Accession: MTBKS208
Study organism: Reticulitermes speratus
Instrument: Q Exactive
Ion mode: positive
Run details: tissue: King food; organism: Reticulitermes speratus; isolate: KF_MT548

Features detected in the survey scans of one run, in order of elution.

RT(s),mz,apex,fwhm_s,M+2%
400,525.181,3.8e4,8,-
400,280.264,2.5e4,13,-
400,296.259,2.3e4,6,-
405,304.287,3.1e4,61,-
407,304.282,3.6e4,102,-
407,490.318,2.9e4,83,-
409,380.949,2.5e4,142,-
412,321.206,2.2e4,77,-
412,316.002,2.2e4,33,-
414,398.812,2.3e4,20,-
414,298.878,2.2e4,12,-
415,304.178,3.8e4,19,-
415,379.249,2.6e4,73,-
415,836.238,2.1e4,27,-
417,296.258,2.4e4,11,-
417,313.144,2.2e4,52,-
418,304.191,9.7e4,28,-
422,304.277,4.7e4,62,-
423,269.247,5.7e4,12,-
423,286.274,2.4e4,15,-
427,305.899,4.3e4,12,-
437,287.238,5.5e4,71,-
437,259.079,4.9e4,447,-
437,420.319,2.5e4,245,-
437,287.277,2.4e4,48,-
438,296.258,4.4e4,10,-
440,245.175,4.1e4,13,-
442,304.194,8.2e4,35,-
442,304.312,3.6e4,31,-
444,304.200,3.9e4,15,-
444,360.954,2.5e4,50,-
447,287.208,3.8e4,52,-
447,368.316,2.2e4,11,-
447,300.921,2.1e4,28,-
447,329.040,2.1e4,64,-
448,398.812,2.1e4,17,-
450,305.899,3.5e4,37,-
450,357.236,2.5e4,41,-
451,386.209,3.8e4,8,-
451,393.066,2.6e4,280,-
451,300.202,2.4e4,76,-
451,239.200,2.3e4,42,-
456,317.115,8.5e4,9,-
456,453.206,4.7e4,427,-
456,301.142,3.9e4,8,-
456,287.170,2.3e4,51,-
458,511.830,4.2e4,72,-
458,625.238,2.7e4,35,-
459,304.304,9.2e4,16,-
459,314.850,3.1e4,44,-
461,304.187,8.9e4,13,-
461,304.314,4.2e4,19,-
461,334.296,2.9e4,8,-
461,242.284,2.8e4,21,-
461,305.236,2.6e4,12,-
464,263.237,2.6e4,48,-
464,360.311,2.1e4,17,-
464,309.948,2.1e4,79,-
466,280.264,1.0e5,12,-
468,304.277,5.2e4,26,-
468,297.262,2.9e4,9,-
470,273.185,5.0e4,28,-
470,236.165,3.7e4,10,-
471,448.902,2.1e4,33,-
473,304.303,8.6e4,20,-
473,305.232,4.7e4,86,-
475,304.198,7.7e4,18,-
477,494.250,5.9e4,343,-
478,305.269,2.7e4,18,-
478,304.323,2.1e4,20,-
481,304.310,5.7e4,14,-
481,659.272,3.6e4,112,-
489,446.291,2.4e4,131,-
491,349.997,3.0e4,225,-
498,287.200,2.4e4,50,-
500,573.900,7.1e4,10,-
500,555.853,6.2e4,10,-
501,273.122,2.2e4,15,-
503,347.946,7.7e4,7,-
503,304.277,4.8e4,97,-
503,305.899,4.2e4,7,-
503,342.967,4.1e4,13,-
505,452.873,2.2e4,26,-
506,304.282,3.4e4,36,-
506,336.967,2.4e4,55,-
508,794.325,2.4e4,165,-
509,301.127,3.9e4,48,-
509,392.994,2.2e4,32,-
515,291.232,2.4e4,20,-
515,334.912,2.3e4,42,-
516,527.859,1.1e5,8,-
518,304.272,7.7e4,74,-
518,296.258,3.6e4,12,-
518,533.341,2.9e4,10,-
518,344.228,2.2e4,37,-
519,371.851,4.1e4,16,-
519,355.284,2.9e4,140,-
521,458.874,3.2e4,26,-
526,321.167,4.2e4,116,-
526,336.843,2.3e4,74,-
528,295.227,2.9e4,23,-
530,305.055,2.4e4,201,-
533,304.313,5.4e4,26,-
536,304.184,5.2e4,20,-
536,335.279,3.2e4,6,-
536,289.927,2.4e4,82,-
537,287.272,2.4e4,45,-
539,492.750,2.5e4,10,-
540,359.947,8.7e4,7,-
540,378.978,7.6e4,7,-
540,304.195,5.6e4,20,-
540,380.016,4.5e4,13,-
540,336.931,2.8e4,38,-
540,334.912,2.3e4,12,-
542,307.284,3.7e4,9,-
542,401.262,3.5e4,37,-
546,287.208,3.1e4,21,-
548,406.138,9.4e4,12,-
548,304.190,9.3e4,26,-
548,304.302,9.1e4,13,-
548,297.083,7.0e4,10,-
548,223.064,4.3e4,16,-
548,287.167,2.1e4,10,-
549,676.298,2.6e4,26,-
552,291.232,1.1e5,11,-
552,308.258,6.6e4,11,-
552,273.221,4.5e4,9,-
552,460.294,2.1e4,8,-
552,794.325,2.1e4,125,-
562,304.317,2.6e4,29,-
572,346.032,2.1e4,89,-
575,472.805,3.2e4,28,-
575,366.300,3.2e4,10,-
575,417.847,2.8e4,13,-
575,402.821,2.5e4,11,-
575,295.227,2.1e4,11,-
576,304.282,3.3e4,31,-
576,344.227,2.5e4,27,-
578,291.232,4.4e4,10,-
580,287.200,2.6e4,97,-
580,305.055,2.4e4,208,-
582,221.154,2.6e4,24,-
582,238.180,2.4e4,15,-
583,304.184,5.2e4,12,-
583,305.232,4.0e4,176,-
583,370.332,3.8e4,22,-
585,318.263,2.2e4,169,-
589,269.190,4.0e4,9,-
589,287.277,2.1e4,28,-
591,304.309,7.1e4,26,-
591,304.179,4.6e4,9,-
591,305.236,2.5e4,18,-
591,836.238,2.1e4,31,-
593,304.282,3.4e4,6,-
594,304.200,3.7e4,13,-
594,315.996,2.6e4,44,-
598,372.348,5.6e4,9,-
605,304.186,5.1e4,25,-
605,441.189,2.9e4,9,-
605,425.214,2.4e4,9,-
606,304.198,1.1e5,9,-
606,304.304,9.0e4,33,-
606,304.293,5.7e4,16,-
608,369.929,3.3e4,18,-
608,472.805,3.1e4,7,-
608,304.316,2.9e4,29,-
610,347.946,9.7e4,9,-
610,304.309,6.4e4,14,-
610,326.920,6.2e4,8,-
610,371.850,5.0e4,14,-
610,305.899,4.3e4,14,-
612,446.291,2.3e4,14,-
615,527.859,1.1e5,14,-
615,468.845,6.3e4,14,-
615,377.019,5.1e4,11,-
615,336.967,3.2e4,47,-
617,378.978,4.7e4,30,-
617,380.949,2.3e4,24,-
617,370.332,2.2e4,12,-
620,353.834,2.5e4,17,-
620,490.318,2.4e4,35,-
621,298.274,5.8e4,9,-
621,280.264,4.9e4,10,-
623,397.332,2.7e4,212,-
624,304.272,8.3e4,90,-
624,344.034,2.6e4,137,-
626,297.243,4.4e4,11,-
626,287.243,2.2e4,47,-
627,379.249,2.7e4,20,-
629,251.000,2.2e4,83,-
632,304.190,9.9e4,10,-
632,304.298,6.4e4,13,-
632,287.168,2.7e4,34,-
632,251.164,2.4e4,66,-
634,357.927,3.5e4,56,-
634,676.298,2.7e4,38,-
634,499.766,2.2e4,85,-
634,223.169,2.2e4,87,-
634,290.231,2.1e4,56,-
635,370.332,2.2e4,7,-
